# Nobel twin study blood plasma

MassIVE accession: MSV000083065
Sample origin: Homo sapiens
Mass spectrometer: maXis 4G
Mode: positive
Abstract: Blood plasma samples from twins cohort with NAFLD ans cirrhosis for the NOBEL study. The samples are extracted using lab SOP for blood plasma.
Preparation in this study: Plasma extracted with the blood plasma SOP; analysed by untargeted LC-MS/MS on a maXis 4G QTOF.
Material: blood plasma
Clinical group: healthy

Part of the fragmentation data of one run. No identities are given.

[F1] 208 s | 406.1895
	397.1412	17
	389.2206	18
	327.8093	35
	287.1989	79
	251.1261	19
	241.0809	23
	230.1369	19
	210.9554	21
	197.9978	19
	184.9753	16
	164.9447	18
	159.0807	24
	137.0930	17
	128.1084	100
	111.0810	17
	109.0275	17
	98.0558	17
	86.0964	42

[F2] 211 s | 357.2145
	357.2159	50
	250.1533	100
	245.1469	6
	216.1231	18
	202.1079	14
	143.0944	25
	139.0041	3
	123.1145	11
	102.0910	4
	84.0807	10

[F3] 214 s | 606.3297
	606.3295	100
	541.2720	18
	532.2784	15
	531.7722	19
	484.7374	32
	471.3690	12
	462.5504	13
	425.1087	13
	407.2498	54
	405.7102	22
	405.2086	24
	373.1992	13
	361.6886	19
	270.1073	11
	242.1998	16
	188.0654	11
	170.0574	28
	159.0851	14

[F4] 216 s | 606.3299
	606.3331	100
	597.8348	7
	597.3269	4
	541.7932	12
	540.7870	12
	532.2725	7
	531.7765	5
	484.2436	6
	475.2351	5
	407.2498	17
	396.2008	5
	361.6898	11
	245.1853	6
	225.1717	5
	160.0987	5
	157.1059	6
	130.0644	7
	86.0977	15

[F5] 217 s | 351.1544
	351.1577	100
	333.1387	14
	311.0034	15
	307.0392	14
	293.1373	17
	292.1243	19
	291.1154	17
	217.0950	16
	192.0786	20
	190.0893	14
	189.0030	14
	188.0686	24
	169.0801	16
	164.0919	42
	162.0780	32
	160.0768	16
	150.0768	13
	130.0477	18

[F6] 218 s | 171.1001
	171.0978	100
	168.9566	10
	165.0055	8
	154.0840	4
	151.0356	10
	150.0157	10
	133.9199	4
	133.0232	15
	131.9287	7
	129.0323	12
	128.9844	9
	125.0989	18
	112.9675	6
	111.0803	11
	110.9749	9
	106.0224	11
	97.1052	9
	88.0121	7

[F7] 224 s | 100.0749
	100.0757	100
	97.0109	8
	88.0237	8
	87.0022	6
	83.9957	7
	83.0133	8
	81.9620	7

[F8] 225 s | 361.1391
	343.1306	41
	325.1159	22
	301.1238	16
	300.1427	16
	299.1390	100
	277.0010	16
	276.9091	18
	273.1271	15
	255.1121	16
	249.0133	22
	241.1005	32
	225.0766	20
	223.0176	16
	213.0964	19
	187.1230	14
	168.9915	15
	160.0721	14
	80.9473	14

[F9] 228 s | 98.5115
	96.0087	62
	94.0271	13
	87.0032	100
	85.0215	18

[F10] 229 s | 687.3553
	687.3485	100
	673.7986	17
	670.8469	12
	650.3990	17
	627.3680	14
	627.3322	13
	546.2755	13
	489.4477	11
	477.7347	14
	453.7531	12
	430.7348	13
	426.2099	27
	382.7054	22
	255.1273	12
	253.1660	12
	245.0777	12
	159.0912	14
	127.1165	10

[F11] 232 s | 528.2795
	454.7242	8
	454.2270	12
	453.7291	10
	437.2238	10
	406.1946	8
	397.1871	11
	316.1325	8
	296.1525	8
	251.1490	46
	245.1861	30
	234.1215	13
	223.1553	10
	201.1215	8
	166.0614	16
	159.0901	12
	132.1029	42
	87.0997	9
	86.0960	100

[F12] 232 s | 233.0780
	233.0792	100
	216.1053	8
	209.9843	10
	206.1038	10
	196.1374	10
	192.0343	7
	189.1613	9
	164.9430	9
	163.0320	18
	154.9933	12
	149.1352	9
	149.0026	8
	146.9940	9
	146.0225	11
	115.0550	9
	104.9820	7
	84.9596	36
	79.0564	7

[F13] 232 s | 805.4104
	731.1160	55
	674.3149	56
	549.5901	56
	544.2170	62
	498.1991	66
	440.3839	48
	384.1924	49
	271.1117	74
	247.1110	51
	242.1158	54
	227.1677	51
	210.2480	48
	173.1307	75
	171.1017	48
	160.0898	55
	159.0910	85
	130.0663	100
	107.9901	48

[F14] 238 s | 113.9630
	113.9642	100
	90.9469	12

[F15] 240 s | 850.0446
	835.0507	14
	808.9948	28
	808.0071	100
	713.2930	11
	675.9904	20
	614.9004	13
	605.1223	13
	575.0549	13
	563.9747	11
	500.0535	14
	434.9075	13
	409.9959	11
	299.9277	12
	268.9159	14
	236.1151	12
	225.0848	12
	195.0968	11
	104.1055	11

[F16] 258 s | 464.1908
	464.1959	51
	355.7191	10
	347.2246	10
	299.1347	7
	290.1782	7
	289.9891	8
	289.1595	18
	288.1596	100
	280.9702	8
	271.9475	10
	261.1623	7
	232.9285	9
	204.0770	17
	203.0685	91
	191.0010	8
	175.0779	11
	174.0486	8
	123.0808	7

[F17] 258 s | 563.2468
	563.2543	100
	527.2999	16
	415.1415	17
	409.1928	19
	389.2288	18
	387.2150	66
	383.1939	19
	367.1281	24
	348.2220	17
	295.1035	21
	271.2036	17
	235.9419	21
	232.2078	16
	225.1691	20
	211.1129	24
	199.0290	21
	113.0245	18
	81.0707	17

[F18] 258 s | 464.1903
	464.1949	53
	376.1825	5
	330.1813	7
	290.1716	9
	289.1617	29
	288.1590	100
	288.1127	7
	269.1873	5
	263.0059	5
	253.1464	5
	239.1361	6
	205.0789	6
	204.0753	13
	203.0686	52
	192.0649	6
	171.0450	9
	143.0521	8
	131.0494	5

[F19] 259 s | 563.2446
	563.2482	100
	486.8544	11
	405.2237	14
	387.2148	35
	380.2581	11
	379.1514	14
	374.9053	10
	339.0348	11
	324.6550	18
	319.1584	11
	240.9292	11
	228.0760	14
	217.0841	11
	199.0245	12
	182.1070	15
	140.0769	11
	99.0776	15
	81.0698	19

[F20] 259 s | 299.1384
	299.1411	100
	269.0591	12
	266.0844	11
	262.9884	15
	258.2524	11
	248.9852	14
	239.0585	27
	225.1014	24
	224.0953	11
	212.1327	30
	211.1220	14
	186.9541	11
	181.0921	13
	152.9706	13
	151.0724	12
	140.9557	13
	111.0427	14
	81.0686	11

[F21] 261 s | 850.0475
	808.9992	35
	807.9919	100
	741.9485	19
	690.0508	16
	676.0330	23
	439.9913	24
	409.1702	17
	404.0987	18
	337.9297	19
	327.9297	29
	316.9392	25
	242.9143	24
	241.1258	23
	186.0879	22
	171.1146	25
	140.0721	16
	120.0815	20
	80.9473	18

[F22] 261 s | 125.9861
	102.9689	24
	99.0771	5
	84.9576	100

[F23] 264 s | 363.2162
	363.2182	100
	345.1971	17
	291.1714	16
	285.0803	13
	279.3228	13
	269.1856	25
	255.1747	24
	229.0801	19
	161.0962	19
	159.1144	17
	159.0863	13
	155.0858	18
	141.0688	14
	135.0783	31
	131.0831	16
	123.0844	28
	121.0641	16
	93.0684	13

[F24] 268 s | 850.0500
	850.0444	18
	809.0057	29
	808.0049	100
	757.6397	15
	755.4641	14
	698.8276	15
	693.3207	16
	674.1696	14
	654.3480	18
	618.0696	13
	573.1877	13
	527.3306	15
	491.1536	17
	432.1627	14
	413.1141	17
	400.8490	14
	274.9371	14
	182.9697	14

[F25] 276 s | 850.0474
	809.0265	23
	808.0041	100
	735.9183	17
	657.9510	16
	622.9628	21
	602.3770	18
	598.3351	20
	491.0525	16
	347.1645	15
	302.1703	15
	299.9256	15
	297.0475	16
	268.7791	17
	233.9762	16
	217.1328	19
	193.0972	16
	130.0505	17
	104.1131	21

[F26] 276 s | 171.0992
	171.0990	100
	165.0083	11
	153.1268	9
	153.0881	20
	153.0257	13
	149.9509	9
	148.0692	15
	146.9946	18
	128.0817	7
	127.1087	11
	126.0977	7
	113.0948	11
	111.0743	8
	100.9892	15
	88.9509	11
	84.0911	10
	83.0852	11

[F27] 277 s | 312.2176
	312.2217	100
	291.0449	13
	271.0945	25
	269.1127	17
	253.1410	21
	252.0479	14
	243.0186	18
	230.0328	15
	213.0050	22
	193.0995	17
	190.0013	14
	183.8373	53
	173.0571	14
	131.0836	35
	99.0427	15
	92.0672	13
	85.0271	34
	85.0101	15

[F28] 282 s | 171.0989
	171.0989	100
	165.0065	8
	154.9819	11
	154.0472	10
	153.0750	9
	149.9424	11
	149.0074	8
	130.0862	8
	119.0474	8
	115.0238	9
	109.1043	10
	100.9909	7
	96.9932	8

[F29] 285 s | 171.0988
	171.0989	100
	158.9784	12
	157.0598	12
	151.0662	12
	150.0150	10
	148.0534	11
	128.9732	13
	128.0457	12
	126.9597	7
	115.0250	18
	111.0783	9
	109.1018	11
	97.0651	9
	96.1076	10
	95.1038	9
	93.0712	12
	90.9034	10
	83.0840	10

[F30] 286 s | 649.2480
	649.2507	34
	631.2424	27
	616.2449	19
	511.0406	19
	471.8785	18
	470.2901	22
	453.2763	22
	429.1513	20
	325.1233	100
	301.1233	19
	299.1402	32
	295.1175	18
	287.0759	18
	281.1389	22
	273.1253	20
	266.1018	41
	231.0796	18
	145.0987	18

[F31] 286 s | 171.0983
	171.0981	100
	166.0717	9
	156.9569	8
	154.0078	7
	150.0217	12
	149.0181	14
	146.9936	8
	140.1001	9
	136.0940	10
	131.9267	9
	130.9435	8
	128.9792	8
	111.0755	8
	110.9754	8
	97.1010	8
	95.9609	8
	86.0032	9
	85.0636	7

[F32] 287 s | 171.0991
	171.0984	100
	165.0077	5
	154.9632	4
	149.0634	8
	148.0684	10
	146.9961	13
	140.0584	8
	130.0061	12
	114.0511	8
	110.0680	6
	100.9938	6
	96.0898	4
	89.0465	8
	88.0147	6
	87.0047	3

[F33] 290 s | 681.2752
	649.2478	9
	465.4112	12
	430.1697	30
	429.1655	100
	411.0211	9
	393.1433	10
	376.1588	10
	349.1842	11
	313.1206	9
	300.1425	19
	299.1379	94
	280.0472	9
	271.1433	13
	225.0986	13
	197.0991	9
	184.0724	8
	164.8319	9
	152.1417	9

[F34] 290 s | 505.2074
	459.2024	45
	399.0358	22
	394.8926	21
	376.0746	24
	337.1162	22
	329.1788	71
	302.1774	60
	301.1811	100
	285.1773	32
	283.1703	68
	273.1136	37
	269.1201	26
	265.1563	66
	241.1166	29
	197.0640	22
	195.0654	22
	141.0174	32
	137.0955	26

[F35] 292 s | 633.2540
	633.2612	25
	573.5613	17
	515.6299	20
	506.2701	18
	419.3196	18
	392.1428	20
	387.0173	18
	345.1487	100
	289.1223	23
	285.1315	20
	253.1401	17
	240.1202	20
	239.1159	28
	239.0911	16
	213.1010	37
	184.0701	18
	169.1046	18
	152.1442	19

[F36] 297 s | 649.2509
	647.2789	71
	647.2466	55
	631.2733	22
	585.2560	22
	515.1970	22
	514.1749	80
	398.2099	23
	325.1176	34
	300.1393	33
	299.1425	100
	297.1250	27
	281.1237	32
	280.1179	32
	271.1165	23
	255.1191	26
	251.1110	26
	237.1041	29
	157.1035	21

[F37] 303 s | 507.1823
	505.2047	22
	502.1638	11
	484.1665	18
	445.1411	17
	443.1372	100
	438.2766	14
	425.1569	12
	414.1747	13
	407.1284	14
	343.1382	23
	254.1996	17
	253.9144	11
	234.9555	17
	213.9662	14
	211.1597	14
	195.9561	13
	177.9496	14
	136.9227	12

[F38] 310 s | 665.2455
	629.3282	16
	629.2205	16
	443.1416	30
	334.1213	22
	333.1114	100
	326.9388	13
	316.1344	36
	315.1361	79
	315.0938	47
	269.0882	15
	233.0947	32
	232.0810	17
	205.0975	15
	188.0710	59
	187.0900	19
	172.0723	17
	162.0787	14
	142.0659	23

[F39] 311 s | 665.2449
	648.2728	25
	638.6338	16
	529.2139	25
	480.1949	16
	341.1333	14
	334.1164	16
	333.1111	100
	315.1347	38
	315.0927	45
	299.1474	16
	285.0951	17
	243.1090	19
	233.0950	17
	211.1457	14
	205.0979	22
	188.0699	36
	187.0900	18
	146.0884	19

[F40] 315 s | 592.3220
	592.3260	95
	574.3133	21
	548.2841	11
	530.9391	11
	480.9974	11
	471.0761	15
	432.8829	14
	423.9936	12
	410.8713	11
	284.3344	11
	232.9110	10
	220.8309	11
	214.9671	11
	201.1199	12
	184.0740	100
	178.0506	11
	104.1065	52
	101.0611	23

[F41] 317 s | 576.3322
	574.3024	11
	561.3213	7
	559.3093	9
	558.3303	7
	541.3186	9
	540.3087	29
	478.1425	7
	408.1787	9
	399.1735	6
	363.0317	8
	349.1564	11
	311.0115	7
	299.1475	6
	226.1304	8
	184.0723	100
	124.9983	11
	104.1058	9
	86.0951	8

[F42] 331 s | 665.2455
	530.2115	32
	529.2097	100
	512.1954	39
	511.2010	42
	494.2807	25
	488.2761	33
	467.2025	22
	443.1468	71
	333.1081	54
	315.1374	66
	315.0985	41
	229.0978	30
	199.0871	19
	188.0730	47
	187.0875	40
	171.0891	19
	160.0748	18
	136.0745	19

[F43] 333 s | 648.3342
	648.3383	68
	629.7699	14
	615.3635	13
	602.9986	14
	591.8737	16
	473.3120	36
	472.3044	100
	472.2545	16
	454.2947	19
	438.2594	13
	333.1095	16
	299.1357	20
	299.0991	12
	203.0710	14
	187.0863	12
	165.0710	13
	133.0821	12
	104.1003	13

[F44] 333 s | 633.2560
	631.2945	16
	627.7362	14
	616.2471	14
	609.7223	14
	498.4463	15
	498.2389	14
	457.3760	15
	430.1686	16
	427.1480	16
	304.0867	14
	301.1233	17
	299.1365	100
	293.1507	13
	237.1232	14
	181.1001	14
	176.1508	22
	164.0755	14
	159.0746	18

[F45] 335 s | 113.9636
	113.9638	100
	90.9468	27
	85.0738	5

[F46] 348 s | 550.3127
	537.9944	11
	532.3174	16
	518.1461	10
	469.6559	10
	426.9532	12
	411.0400	11
	407.1779	10
	367.1747	14
	293.2255	11
	275.1335	10
	271.1078	9
	229.9426	12
	184.0722	100
	170.9713	9
	125.0547	9
	105.1026	11
	104.1066	44
	80.9493	9

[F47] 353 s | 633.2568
	633.2577	100
	631.2274	16
	598.2594	12
	590.2260	16
	475.1121	13
	440.3047	12
	399.1634	22
	373.1956	13
	347.1284	13
	340.1627	12
	327.1306	23
	299.1407	70
	271.1446	18
	255.1142	23
	199.0551	15
	188.0663	11
	184.0803	14
	88.0395	12

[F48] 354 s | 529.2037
	529.2063	100
	526.3249	2
	438.6884	4
	425.2001	2
	415.6761	2
	415.1872	3
	377.1593	2
	371.1815	3
	354.1708	6
	353.1711	9
	332.0775	2
	325.1746	2
	309.1903	2
	307.1692	11
	285.1875	3
	220.9338	2
	215.1049	3
	197.0966	3

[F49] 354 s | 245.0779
	245.0750	100
	211.0980	4
	194.1040	4
	182.9910	6
	181.0137	6
	179.0490	10
	177.0253	5
	172.0779	6
	149.0122	6
	132.0992	3
	125.0704	5
	101.0585	5
	86.0711	7
	83.0831	6

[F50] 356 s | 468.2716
	468.2770	100
	465.2716	11
	407.2184	16
	368.0342	10
	366.0542	8
	334.3164	9
	297.2654	9
	296.2642	13
	278.2464	26
	246.2681	7
	229.0428	8
	210.8921	7
	190.9664	8
	161.0893	8
	144.9193	10
	123.1131	7
	123.0809	7
	99.0771	9

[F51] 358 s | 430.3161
	430.3177	100
	418.5142	4
	412.1367	4
	411.2953	4
	397.9231	4
	334.8706	4
	330.0070	4
	287.2290	10
	252.9691	4
	245.9461	4
	223.2068	6
	217.9985	4
	204.9912	4
	163.1149	4
	150.1355	4
	131.0803	4
	123.1142	4
	85.0268	21

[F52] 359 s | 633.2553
	633.2584	100
	594.3538	17
	421.0283	14
	299.1414	53
	283.1077	24
	279.8426	21
	255.1091	28
	240.0905	16
	227.0786	17
	210.0914	24
	202.0874	15
	172.0733	18
	158.1160	16
	148.0725	15
	133.0845	29
	129.1053	15
	124.0824	32
	102.0702	21

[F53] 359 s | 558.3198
	558.3279	72
	549.0334	15
	542.3178	16
	540.3206	37
	507.5560	15
	499.2430	34
	358.2774	15
	335.2457	16
	184.0736	100
	166.0598	16
	159.1148	16
	157.0861	19
	146.9830	55
	136.9178	15
	110.0676	15
	104.1060	79
	102.0674	16
	93.0762	16

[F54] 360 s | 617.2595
	617.2640	88
	600.2576	47
	599.2483	100
	582.2318	13
	581.2425	40
	558.3080	11
	525.2205	15
	443.3485	11
	315.1357	14
	313.1176	13
	302.1240	12
	299.1389	17
	298.1253	14
	297.1235	56
	290.9363	18
	285.1242	14
	283.1047	12
	271.1452	12

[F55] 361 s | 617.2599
	617.2640	90
	601.2501	40
	600.2679	32
	599.2394	100
	557.9903	33
	540.0178	37
	422.1939	37
	349.9611	51
	337.9407	32
	329.9628	40
	297.1261	36
	289.9405	54
	270.9418	35
	269.9280	33
	267.1098	34
	245.9375	50
	228.9076	34
	186.9588	31

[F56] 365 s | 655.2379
	655.2310	28
	574.1227	15
	557.2535	17
	504.2193	15
	478.2967	16
	451.1459	100
	450.1409	23
	441.6975	15
	405.1512	20
	400.1690	21
	357.1071	18
	310.1176	19
	299.1362	14
	278.1433	32
	277.1246	23
	275.2870	14
	205.0918	15
	107.0863	15

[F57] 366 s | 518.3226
	518.3176	100
	507.4948	22
	489.4811	13
	476.7263	13
	461.3074	13
	427.2164	13
	388.1374	13
	262.8890	15
	215.1795	14
	184.0746	71
	162.0704	17
	134.0578	12
	132.0886	14
	124.9982	22
	105.1099	15
	104.1065	23
	86.1014	26
	77.0398	13

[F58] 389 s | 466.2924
	466.2974	100
	405.1886	16
	392.2484	17
	390.6717	18
	314.9791	16
	287.1901	28
	227.1051	15
	217.1192	40
	215.1806	16
	215.0865	16
	205.1218	30
	198.9589	16
	184.0749	61
	166.1001	15
	147.1176	17
	141.0173	23
	131.0512	15
	124.9995	33

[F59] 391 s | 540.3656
	540.3675	100
	538.3721	4
	538.3411	4
	522.3491	5
	227.9272	3
	185.0780	3
	184.0733	85
	124.9994	6
	105.1075	3
	104.1061	34

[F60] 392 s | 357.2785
	357.2796	100
	339.2640	12
	339.1902	14
	337.1740	12
	313.9123	12
	305.2080	12
	301.1074	12
	294.9079	13
	229.1990	14
	194.1061	14
	184.0742	14
	175.1074	12
	161.1307	13
	145.0993	14
	123.0814	12
	109.1031	13
	83.0466	13
	80.9469	26
